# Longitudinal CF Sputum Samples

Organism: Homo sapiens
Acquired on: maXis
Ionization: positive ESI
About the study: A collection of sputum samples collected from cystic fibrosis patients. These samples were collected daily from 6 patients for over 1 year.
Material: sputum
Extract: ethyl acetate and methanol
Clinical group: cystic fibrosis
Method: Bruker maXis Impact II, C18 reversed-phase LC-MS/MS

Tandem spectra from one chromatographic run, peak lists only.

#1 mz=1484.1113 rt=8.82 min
mz,intensity
184.076,197
734.569,758
735.576,311
758.577,219
759.588,150
760.582,999
761.587,447
784.579,280
786.594,344
787.600,135
788.602,132
1480.145,129
1481.158,140
1482.151,223

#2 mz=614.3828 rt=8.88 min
mz,intensity
96.044,102
138.054,999
144.065,90
168.064,387
186.075,164
204.087,548
264.268,736
265.267,95
282.278,95
366.136,186
367.145,87
502.499,206
520.510,528
521.512,182

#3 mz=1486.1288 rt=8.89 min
mz,intensity
184.072,110
734.571,552
735.576,274
758.566,272
759.580,133
760.582,999
761.585,411
762.591,125
772.631,54
784.576,57
785.582,72
786.595,274
787.592,86
788.606,90

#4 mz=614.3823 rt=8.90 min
mz,intensity
138.056,630
144.069,121
168.063,330
186.077,169
204.084,384
205.085,81
264.268,999
265.270,194
366.136,264
502.495,176
503.494,107
504.511,78
520.504,559
521.505,233

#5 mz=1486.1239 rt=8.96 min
mz,intensity
184.072,238
734.569,451
735.567,160
736.581,84
758.564,94
758.597,133
759.573,204
760.584,999
761.584,468
762.586,88
785.600,116
786.596,375
786.644,143
787.616,114

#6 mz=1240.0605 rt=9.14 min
mz,intensity
184.076,421
185.076,86
734.567,80
735.572,90
760.583,206
761.592,82
770.594,372
771.603,335
772.621,999
773.623,739
774.634,667
775.642,255
782.555,115
786.588,128

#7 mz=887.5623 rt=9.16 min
mz,intensity
157.085,96
184.071,710
264.266,179
283.017,104
341.303,336
342.305,304
389.249,86
548.537,178
549.536,128
627.533,999
628.534,549
629.549,356
630.564,88
885.508,86

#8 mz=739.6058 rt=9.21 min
mz,intensity
184.073,999
185.076,175
186.078,59
361.271,55
381.297,269
382.300,64

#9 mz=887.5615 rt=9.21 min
mz,intensity
184.072,999
264.266,99
269.229,96
283.015,165
341.305,186
548.531,96
625.514,85
627.530,595
628.541,415
629.548,381
630.554,109
883.731,64
884.593,73
884.700,66

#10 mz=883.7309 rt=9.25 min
mz,intensity
184.073,999
185.076,135
627.539,50
880.714,126
881.717,65

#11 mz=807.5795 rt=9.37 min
mz,intensity
184.073,999
361.273,64
803.672,43
804.679,54
807.571,88

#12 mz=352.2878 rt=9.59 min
mz,intensity
124.999,123
184.073,999
185.076,77
264.268,760
265.272,221
